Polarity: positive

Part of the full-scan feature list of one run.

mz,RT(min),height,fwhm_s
657.283,14.37,1.1e2,13
639.274,14.37,8.3e1,4
115.965,14.37,7.4e1,20
726.468,14.38,7.3e1,4
967.612,14.38,6.4e1,4
831.493,14.38,4.1e1,4
760.472,14.38,4.1e1,3
816.471,14.38,3.7e1,6
790.490,14.38,3.7e1,4
891.538,14.38,8.4e1,6
517.359,14.38,4.5e1,5
535.391,14.38,4.5e1,7
328.264,14.38,3.7e1,26
671.288,14.39,8.5e1,12
601.433,14.39,8.2e1,4
886.588,14.39,4.9e1,3
669.274,14.39,3.7e1,14
243.882,14.40,6.2e1,10
775.442,14.40,5.1e1,5
647.383,14.40,4.9e1,4
851.454,14.40,3.8e1,6
737.491,14.40,3.7e1,7
752.493,14.41,1.2e2,11
726.476,14.41,7.6e1,5
515.365,14.41,7.4e1,3
819.469,14.41,5.8e1,22
595.463,14.41,4.6e1,22
670.277,14.41,3.9e1,4
733.384,14.42,3.8e1,5
638.438,14.43,9.1e1,14
824.542,14.43,8.7e1,20
803.491,14.43,8.5e1,11
835.425,14.43,8.2e1,13
861.498,14.43,5.7e1,10
628.461,14.43,4.9e1,7
719.455,14.43,4.6e1,10
145.956,14.43,3.9e1,18
637.283,14.43,3.8e1,7
419.197,14.43,7.1e1,6
177.054,14.43,6.9e1,31
798.512,14.43,5.9e1,3
738.499,14.43,5.7e1,6
781.554,14.43,4.4e1,5
705.281,14.43,4.0e1,6
717.419,14.44,9.4e1,11
712.455,14.44,8.2e1,14
419.203,14.44,7.1e1,9
825.535,14.44,5.3e1,15
677.424,14.44,3.6e1,4
470.278,14.45,4.2e1,9
582.421,14.46,8.5e1,15
989.546,14.46,6.3e1,4
626.459,14.46,3.6e1,7
743.468,14.47,6.9e1,5
533.372,14.47,6.3e1,14
512.235,14.47,5.4e1,8
735.414,14.48,6.1e1,6
703.290,14.48,4.1e1,11
827.513,14.48,3.7e1,4
584.427,14.48,3.7e1,8
571.472,14.49,5.2e1,10
732.553,14.49,5.0e1,5
673.431,14.49,4.8e1,4
737.484,14.49,4.6e1,14
139.990,14.49,4.1e1,7
672.279,14.49,3.8e1,4
661.418,14.49,3.6e1,5
745.469,14.49,3.9e1,10
829.481,14.50,5.9e1,6
726.463,14.50,5.2e1,5
807.445,14.51,6.4e1,2
367.143,14.51,5.0e1,10
738.513,14.51,4.5e1,5
637.265,14.52,1.5e2,11
797.518,14.52,1.2e2,12
795.506,14.52,1.1e2,9
824.546,14.52,8.7e1,9
822.533,14.52,6.6e1,11
760.478,14.52,6.2e1,6
759.464,14.53,1.2e2,9
816.436,14.53,7.5e1,6
733.393,14.53,4.7e1,6
741.459,14.53,4.6e1,7
762.472,14.53,4.2e1,10
880.547,14.53,3.4e1,3
815.439,14.54,1.3e2,11
785.486,14.54,7.2e1,6
419.202,14.54,6.2e1,9
417.697,14.54,5.9e1,9
735.409,14.54,4.7e1,5
806.456,14.54,3.9e1,5
861.498,14.54,3.6e1,6
742.469,14.54,3.5e1,5
667.427,14.54,3.4e1,5
661.402,14.54,5.4e1,11
773.404,14.54,5.2e1,6
679.412,14.54,5.1e1,3
877.527,14.54,4.5e1,8
672.416,14.55,7.5e1,4
760.468,14.55,6.9e1,6
810.520,14.55,4.4e1,10
365.130,14.55,3.6e1,9
826.525,14.56,9.4e1,13
177.054,14.56,8.1e1,82
638.271,14.56,7.2e1,12
833.444,14.56,7.1e1,7
602.427,14.56,6.1e1,7
787.474,14.56,5.0e1,7
635.409,14.56,4.1e1,6
367.259,14.56,3.8e1,4
774.417,14.56,3.5e1,5
784.476,14.57,1.2e2,12
256.262,14.57,1.1e2,13
656.427,14.57,6.1e1,10
632.411,14.57,4.8e1,8
881.423,14.57,3.6e1,7
583.422,14.58,9.5e1,10
417.194,14.58,8.9e1,10
512.236,14.58,5.4e1,15
619.433,14.58,5.0e1,5
581.412,14.59,1.2e2,7
634.423,14.59,7.6e1,10
461.324,14.59,5.0e1,10
517.363,14.59,4.9e1,4
732.565,14.59,4.7e1,9
140.996,14.59,3.5e1,8
621.273,14.60,1.4e2,21
631.402,14.60,6.9e1,32
639.423,14.60,5.9e1,6
650.419,14.60,4.9e1,9
640.279,14.60,4.3e1,10
585.428,14.60,4.1e1,4
381.245,14.60,6.9e1,9
845.471,14.60,4.0e1,5
633.416,14.61,1.4e2,27
582.411,14.61,6.0e1,6
650.408,14.61,4.7e1,5
625.445,14.62,1.1e2,21
752.498,14.62,9.3e1,7
584.415,14.62,7.0e1,5
571.463,14.62,5.6e1,8
618.422,14.63,1.3e2,12
797.514,14.63,5.9e1,12
984.590,14.63,5.8e1,14
383.253,14.63,5.1e1,9
783.488,14.63,3.8e1,14
760.456,14.64,7.4e1,5
785.479,14.64,6.5e1,5
632.406,14.64,5.4e1,18
657.444,14.64,5.0e1,4
263.871,14.64,3.9e1,3
775.432,14.64,3.9e1,5
643.277,14.64,3.7e1,6
736.487,14.65,5.8e1,4
829.507,14.65,5.4e1,4
875.503,14.65,4.5e1,11
657.455,14.65,4.1e1,8
584.425,14.65,6.1e1,4
512.735,14.65,3.8e1,11
859.519,14.65,3.5e1,12
825.532,14.65,3.5e1,10
689.397,14.66,6.1e1,7
673.453,14.66,5.8e1,10
740.488,14.66,4.5e1,4
619.426,14.66,3.8e1,5
761.456,14.67,9.7e1,10
634.415,14.67,7.1e1,13
501.357,14.67,6.8e1,12
665.417,14.67,3.9e1,5
184.988,14.67,3.8e1,8
643.455,14.68,8.0e1,13
497.309,14.68,7.6e1,11
627.276,14.68,6.2e1,10
753.498,14.68,5.9e1,13
487.347,14.68,4.7e1,12
645.423,14.68,4.6e1,5
663.407,14.68,4.5e1,4
739.486,14.69,8.3e1,8
626.275,14.69,4.9e1,9
184.984,14.69,3.6e1,3
263.957,14.70,1.3e2,7
389.181,14.70,8.6e1,7
766.509,14.70,7.1e1,4
620.269,14.70,6.5e1,3
722.456,14.70,6.3e1,11
390.181,14.70,4.3e1,10
335.257,14.70,3.8e1,9
677.364,14.70,3.5e1,4
238.177,14.71,3.9e1,7
278.248,14.71,1.5e2,12
717.400,14.71,5.7e1,5
669.290,14.71,3.9e1,3
721.449,14.72,1.0e2,10
822.539,14.72,8.9e1,10
833.434,14.72,6.0e1,3
654.434,14.72,3.9e1,6
264.539,14.73,1.5e2,9
264.865,14.73,1.0e2,9
777.453,14.73,8.5e1,4
703.437,14.73,7.2e1,9
